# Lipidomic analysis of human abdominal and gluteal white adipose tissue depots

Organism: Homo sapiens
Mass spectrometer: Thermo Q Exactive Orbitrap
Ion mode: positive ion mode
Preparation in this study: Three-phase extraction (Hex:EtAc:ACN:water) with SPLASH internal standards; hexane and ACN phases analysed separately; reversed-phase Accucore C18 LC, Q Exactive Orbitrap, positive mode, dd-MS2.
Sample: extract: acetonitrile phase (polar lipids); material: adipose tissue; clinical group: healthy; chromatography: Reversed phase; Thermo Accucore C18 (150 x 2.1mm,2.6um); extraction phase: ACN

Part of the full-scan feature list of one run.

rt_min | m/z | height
3.48 | 466.4108 | 5.0e5
3.48 | 836.5043 | 4.7e5
3.48 | 760.5789 | 4.5e5
3.48 | 482.3876 | 3.3e5
3.48 | 300.2168 | 2.4e5
3.48 | 583.4155 | 2.0e5
3.48 | 313.3662 | 1.9e5
3.48 | 446.3471 | 1.7e5
3.48 | 326.2327 | 1.5e5
3.52 | 484.4369 | 6.6e5
3.52 | 421.3525 | 4.8e5
3.52 | 472.3638 | 2.1e5
3.52 | 280.2356 | 1.1e5
3.52 | 420.2958 | 9.8e4
3.52 | 268.2122 | 9.3e4
3.52 | 670.5632 | 7.5e4
3.52 | 712.6093 | 7.2e4
3.56 | 477.3591 | 1.2e5
3.56 | 461.8299 | 7.3e4
3.61 | 659.2881 | 4.9e5
3.61 | 360.3113 | 3.3e5
3.61 | 422.3846 | 2.2e5
3.61 | 286.2743 | 1.7e5
3.61 | 378.3304 | 1.6e5
3.61 | 877.8061 | 6.9e4
3.61 | 425.3669 | 6.4e4
3.65 | 774.4912 | 5.0e5
3.65 | 337.2353 | 4.0e5
3.65 | 373.9004 | 7.4e4
3.65 | 644.4947 | 5.8e4
3.65 | 491.1127 | 5.5e4
3.70 | 347.3427 | 1.7e5
3.70 | 560.8732 | 7.0e4
3.70 | 359.2054 | 5.7e4
3.74 | 350.3269 | 6.4e5
3.74 | 430.3901 | 4.3e5
3.74 | 501.3354 | 3.4e5
3.74 | 666.4355 | 1.7e5
3.74 | 378.3582 | 1.4e5
3.74 | 371.3275 | 1.1e5
3.74 | 311.2949 | 9.7e4
3.74 | 391.8299 | 6.6e4
3.74 | 314.1472 | 5.0e4
3.79 | 764.4107 | 3.4e5
3.79 | 398.4001 | 2.9e5
3.79 | 584.4537 | 2.5e5
3.79 | 395.2891 | 7.6e4
3.79 | 572.4888 | 7.4e4
3.79 | 315.2728 | 6.1e4
3.79 | 686.4976 | 4.9e4
3.83 | 482.3617 | 5.6e5
3.83 | 741.4932 | 3.9e5
3.83 | 471.4531 | 3.4e5
3.83 | 484.4177 | 2.9e5
3.83 | 696.4360 | 2.8e5
3.83 | 506.3616 | 1.8e5
3.83 | 499.3060 | 1.4e5
3.83 | 379.8565 | 4.9e4
3.88 | 716.5533 | 3.9e5
3.88 | 351.0999 | 1.3e5
3.88 | 598.4460 | 6.3e4
3.88 | 866.7795 | 5.4e4
3.92 | 425.3381 | 4.5e5
3.92 | 306.8522 | 2.2e5
3.92 | 510.3566 | 1.5e5
3.92 | 610.5414 | 6.8e4
3.92 | 627.5404 | 6.6e4
3.92 | 852.7978 | 6.1e4
3.97 | 418.3170 | 4.2e5
3.97 | 484.4369 | 3.9e5
3.97 | 460.3642 | 1.4e5
3.97 | 338.3422 | 9.9e4
3.97 | 356.3530 | 9.7e4
3.97 | 558.4009 | 9.0e4
3.97 | 441.8881 | 8.0e4
3.97 | 748.4665 | 6.9e4
3.97 | 389.5887 | 6.4e4
3.97 | 680.4820 | 6.3e4
3.97 | 476.3074 | 5.8e4
3.97 | 642.4720 | 5.7e4
3.97 | 269.1751 | 5.3e4
3.97 | 261.1116 | 5.3e4
4.01 | 656.5101 | 4.8e5
4.01 | 344.3163 | 4.2e5
4.06 | 341.3168 | 4.4e5
4.06 | 369.3845 | 2.5e5
4.06 | 457.3509 | 2.1e5
4.06 | 435.3696 | 2.1e5
4.06 | 480.4270 | 1.5e5
4.06 | 496.4042 | 1.3e5
4.06 | 342.3736 | 6.9e4
4.06 | 482.8560 | 6.9e4
4.10 | 259.1697 | 6.5e5
4.10 | 256.2639 | 3.0e5
4.10 | 286.2296 | 3.0e5
4.10 | 733.5194 | 2.7e5
4.10 | 314.3422 | 2.5e5
4.10 | 650.4405 | 2.1e5
4.15 | 711.5064 | 3.3e5
4.15 | 298.3474 | 3.0e5
4.15 | 265.2167 | 5.5e4
4.19 | 344.2972 | 5.8e5
4.19 | 689.4934 | 4.2e5
4.19 | 391.3425 | 4.0e5
4.19 | 428.3745 | 3.2e5
4.19 | 440.3148 | 1.8e5
4.19 | 492.8853 | 1.1e5
4.19 | 334.8762 | 6.4e4
4.19 | 260.1578 | 5.6e4
4.23 | 667.4802 | 5.5e5
4.23 | 400.3794 | 4.8e5
4.23 | 772.4758 | 3.7e5
4.23 | 518.3700 | 2.7e5
4.23 | 341.3977 | 6.7e4
4.28 | 500.3595 | 6.5e5
4.28 | 562.3477 | 6.0e5
4.28 | 424.8977 | 1.6e5
4.28 | 370.3688 | 8.3e4
4.28 | 317.1155 | 5.3e4
4.32 | 376.3196 | 6.1e5
4.32 | 326.3060 | 6.0e5
4.32 | 354.3374 | 5.4e5
4.32 | 371.1021 | 3.5e5
4.32 | 336.3267 | 3.2e5
4.32 | 399.3953 | 3.1e5
4.32 | 284.8703 | 1.7e5
4.32 | 385.3794 | 1.6e5
4.32 | 388.3946 | 1.2e5
4.37 | 623.4541 | 6.6e5
4.37 | 484.4373 | 2.4e5
4.37 | 368.2205 | 7.3e4
4.41 | 802.5228 | 4.5e5
4.41 | 427.3900 | 3.0e5
4.41 | 325.2379 | 5.6e4
4.46 | 426.3950 | 4.3e5
4.46 | 768.3922 | 6.9e4
4.50 | 282.2797 | 2.9e5
4.50 | 420.2772 | 6.6e4
4.54 | 352.2465 | 1.6e5
4.54 | 270.3160 | 9.6e4
4.54 | 610.5416 | 6.4e4
4.54 | 663.4552 | 5.9e4
4.54 | 345.2643 | 5.6e4
4.59 | 546.3544 | 2.7e5
4.59 | 788.5074 | 2.6e5
4.59 | 493.1233 | 6.7e4
4.59 | 680.4822 | 5.8e4
4.63 | 270.2797 | 5.9e5
4.63 | 513.3886 | 5.4e5
4.63 | 423.2879 | 2.9e5
4.63 | 534.3889 | 1.3e5
4.63 | 612.5048 | 1.2e5
4.63 | 477.0975 | 6.1e4
4.68 | 697.2656 | 6.5e5
4.68 | 491.3754 | 5.2e5
4.68 | 364.3428 | 5.1e5
4.68 | 384.3114 | 3.6e5
4.68 | 347.3163 | 3.0e5
4.68 | 440.4101 | 2.6e5
4.68 | 767.6167 | 1.4e5
4.68 | 385.2353 | 1.2e5
4.68 | 398.3271 | 1.1e5
4.68 | 372.0668 | 5.4e4
4.68 | 796.7398 | 5.0e4
4.72 | 482.3254 | 6.2e5
4.72 | 436.2837 | 5.7e5
4.72 | 512.4686 | 4.8e5
4.72 | 363.2933 | 3.5e5
4.72 | 712.4547 | 1.2e5
4.72 | 420.2970 | 6.2e4
4.72 | 384.3475 | 5.4e4
4.76 | 469.3627 | 3.2e5
4.76 | 408.3095 | 1.9e5
4.76 | 920.6900 | 1.1e5
4.76 | 581.4009 | 8.6e4
4.81 | 303.2900 | 2.8e5
4.81 | 447.3487 | 1.7e5
4.81 | 876.6634 | 1.6e5
4.81 | 325.2721 | 1.1e5
4.81 | 287.1492 | 6.0e4
4.85 | 499.4844 | 4.4e5
4.85 | 554.4633 | 1.9e5
4.85 | 513.4720 | 1.6e5
4.85 | 719.4682 | 1.1e5
4.85 | 598.4465 | 7.1e4
4.90 | 350.2672 | 6.0e5
4.90 | 449.3042 | 5.9e5
4.90 | 832.6368 | 2.3e5
4.90 | 577.7459 | 1.3e5
4.90 | 835.5869 | 1.1e5
4.90 | 592.4206 | 7.6e4
4.94 | 548.3946 | 2.5e5
4.94 | 510.4374 | 2.3e5
4.94 | 519.0438 | 1.6e5
4.94 | 563.0703 | 1.6e5
4.94 | 331.0028 | 7.3e4
4.94 | 375.8447 | 6.1e4
4.99 | 950.6115 | 4.4e5
4.99 | 788.6105 | 2.1e5
4.99 | 533.7195 | 1.7e5
4.99 | 813.5746 | 1.6e5
4.99 | 356.2791 | 1.3e5
4.99 | 363.2525 | 1.1e5
4.99 | 299.2222 | 7.1e4
4.99 | 494.8302 | 6.3e4
4.99 | 341.2694 | 5.8e4
5.03 | 823.4518 | 6.2e5
5.03 | 830.5540 | 4.0e5
5.03 | 744.5844 | 2.4e5
5.03 | 791.5614 | 2.3e5
5.03 | 466.4116 | 2.2e5
5.03 | 272.9449 | 7.8e4
5.03 | 558.4003 | 6.4e4
5.07 | 340.3942 | 6.2e5
5.07 | 769.5481 | 3.4e5
5.07 | 504.7027 | 1.1e5
5.07 | 469.3926 | 8.1e4
5.07 | 296.2307 | 7.7e4
5.12 | 747.5351 | 5.0e5
5.12 | 504.3693 | 5.0e5
5.12 | 684.5408 | 3.2e5
5.12 | 700.5578 | 2.5e5
5.12 | 431.3846 | 2.2e5
5.12 | 458.4212 | 9.2e4
5.12 | 849.7749 | 7.5e4
5.16 | 475.3516 | 5.1e5
5.21 | 656.5312 | 3.5e5
5.21 | 356.3164 | 3.0e5
5.21 | 379.2357 | 2.0e5
5.21 | 597.5214 | 1.5e5
5.21 | 672.5428 | 1.4e5
5.21 | 510.3929 | 1.4e5
5.21 | 678.4725 | 9.6e4
5.25 | 424.4157 | 4.2e5
5.25 | 389.5885 | 1.3e5
5.25 | 267.1722 | 1.2e5
5.25 | 317.3054 | 1.2e5
5.25 | 307.8573 | 1.1e5
5.25 | 373.2956 | 1.0e5
5.25 | 670.5628 | 9.8e4
5.25 | 712.6093 | 7.9e4
5.25 | 268.1993 | 7.8e4
5.29 | 502.3745 | 1.7e5
5.29 | 302.1449 | 9.0e4
5.29 | 453.3261 | 8.7e4
5.29 | 280.2356 | 7.7e4
5.34 | 546.4011 | 4.3e5
5.34 | 876.5742 | 3.3e5
5.34 | 612.5054 | 3.1e5
5.34 | 565.4056 | 2.4e5
5.38 | 372.3477 | 4.9e5
5.38 | 481.8743 | 2.3e5
5.43 | 483.3449 | 5.2e5
5.43 | 310.3107 | 4.0e5
5.43 | 584.4532 | 3.9e5
5.43 | 512.4681 | 3.7e5
5.43 | 568.4779 | 3.0e5
5.43 | 302.2331 | 8.0e4
5.43 | 680.4817 | 7.2e4
5.43 | 285.2427 | 6.7e4
5.47 | 503.8878 | 3.2e5
5.47 | 568.4274 | 2.9e5
5.47 | 354.3364 | 1.4e5
5.47 | 642.5327 | 9.8e4
5.52 | 566.4111 | 2.9e5
5.52 | 628.5523 | 2.7e5
5.52 | 524.4532 | 2.7e5
5.52 | 1124.8249 | 1.3e5
5.52 | 448.2922 | 1.1e5
5.52 | 322.1862 | 7.3e4
5.56 | 561.3649 | 1.0e5
5.61 | 454.2934 | 4.8e5
5.61 | 640.3942 | 2.6e5
5.61 | 450.3586 | 2.4e5
5.61 | 1080.7995 | 1.9e5
5.61 | 290.8670 | 1.6e5
5.61 | 773.4825 | 9.0e4
5.61 | 375.8448 | 7.7e4
5.65 | 480.4270 | 3.1e5
5.70 | 788.5445 | 6.3e5
5.70 | 259.1545 | 6.1e5
5.70 | 840.6570 | 5.0e5
5.70 | 371.1632 | 4.6e5
5.70 | 812.5426 | 4.3e5
5.70 | 266.1731 | 4.3e5
5.70 | 816.5737 | 3.4e5
5.70 | 379.2528 | 2.9e5
5.70 | 504.3892 | 2.9e5
5.70 | 343.1321 | 2.7e5
5.70 | 1036.7739 | 2.3e5
5.70 | 368.8833 | 2.2e5
5.70 | 425.1350 | 2.1e5
5.70 | 814.5590 | 2.0e5
5.70 | 385.1788 | 1.9e5
5.70 | 437.8760 | 1.7e5
5.70 | 439.1511 | 1.5e5
5.70 | 490.3754 | 1.5e5
5.70 | 261.1489 | 1.4e5
5.70 | 426.8424 | 1.3e5
5.70 | 405.3007 | 1.0e5
5.70 | 544.4232 | 9.4e4
5.70 | 478.8449 | 9.1e4
5.70 | 294.8790 | 9.0e4
5.70 | 300.2024 | 9.0e4
5.70 | 453.8622 | 8.5e4
5.70 | 287.1492 | 8.3e4
5.74 | 670.5631 | 4.7e5
5.74 | 992.7467 | 2.9e5
5.74 | 749.4000 | 2.8e5
5.74 | 518.4064 | 1.8e5
5.74 | 804.5024 | 1.2e5
5.74 | 282.2796 | 1.0e5
5.74 | 493.1231 | 1.0e5
5.74 | 319.2849 | 8.1e4
5.74 | 558.4014 | 7.7e4
5.79 | 774.4912 | 5.9e5
5.79 | 259.1908 | 4.4e5
5.79 | 402.3584 | 4.0e5
5.79 | 767.3886 | 3.0e5
5.79 | 436.4003 | 2.2e5
5.79 | 659.2887 | 1.6e5
5.79 | 330.3372 | 8.5e4
5.79 | 269.2480 | 8.2e4
5.83 | 409.2722 | 6.2e5
5.83 | 423.3590 | 4.6e5
5.83 | 948.7205 | 2.7e5
5.83 | 558.4370 | 9.0e4
5.83 | 377.3269 | 8.2e4
5.88 | 342.3373 | 5.5e5
5.88 | 461.3643 | 4.5e5
5.88 | 904.6949 | 3.9e5
5.88 | 823.6044 | 3.0e5
5.88 | 412.3063 | 2.9e5
5.88 | 336.3266 | 2.6e5
5.88 | 640.8957 | 2.0e5
5.88 | 371.1018 | 1.3e5
5.88 | 519.3600 | 1.2e5
5.88 | 427.2826 | 7.9e4
5.92 | 829.6177 | 2.5e5
5.92 | 392.3740 | 1.8e5
5.92 | 484.3812 | 1.5e5
5.96 | 397.3195 | 5.3e5
5.96 | 298.3110 | 4.8e5
5.96 | 860.6683 | 4.5e5
6.01 | 419.3325 | 6.3e5
6.01 | 816.6416 | 4.4e5
6.01 | 837.6580 | 2.6e5
6.01 | 463.3791 | 1.9e5
6.01 | 793.6315 | 1.6e5
6.01 | 824.6625 | 1.6e5
6.01 | 427.2656 | 9.9e4
6.01 | 542.4075 | 7.4e4
6.01 | 337.2360 | 5.9e4
6.05 | 478.1791 | 2.9e5
6.14 | 772.6158 | 4.7e5
6.14 | 378.2985 | 3.7e5
6.14 | 553.8962 | 8.4e4
6.14 | 499.3055 | 8.4e4
6.14 | 521.8502 | 6.0e4
6.14 | 443.8330 | 5.7e4
6.14 | 289.2743 | 5.7e4
6.19 | 481.2852 | 4.3e5
6.19 | 497.2592 | 1.2e5
6.19 | 641.3976 | 7.4e4
6.19 | 346.8808 | 6.7e4
6.19 | 302.2331 | 5.8e4
6.19 | 334.8762 | 5.7e4
6.23 | 728.5891 | 4.7e5
6.23 | 876.5749 | 4.1e5
6.28 | 935.5776 | 4.2e5
6.28 | 930.6220 | 3.3e5
6.28 | 951.5512 | 2.9e5
6.28 | 454.4628 | 7.7e4
6.28 | 336.1291 | 7.1e4
6.28 | 269.1753 | 5.9e4
6.32 | 684.5626 | 4.1e5
6.32 | 427.5998 | 7.5e4
6.32 | 551.5045 | 5.5e4
6.37 | 457.2724 | 4.2e5
6.37 | 536.3930 | 3.7e5
6.37 | 514.4111 | 3.2e5
6.37 | 686.5217 | 2.9e5
6.41 | 801.5539 | 4.9e5
6.41 | 731.3892 | 3.0e5
6.41 | 324.3267 | 1.4e5
6.41 | 747.3635 | 1.0e5
6.41 | 546.4377 | 8.3e4
6.41 | 641.8389 | 7.6e4
6.41 | 322.1863 | 7.0e4
6.46 | 565.4056 | 5.4e5
6.46 | 459.3567 | 5.1e5
6.46 | 640.5367 | 4.3e5
6.46 | 744.4446 | 4.2e5
6.46 | 438.3469 | 3.8e5
6.46 | 384.3476 | 1.8e5
6.46 | 772.4766 | 1.1e5
6.46 | 656.5102 | 7.0e4
6.46 | 560.8735 | 6.1e4
6.50 | 741.4937 | 5.8e5
6.50 | 716.4021 | 5.3e5
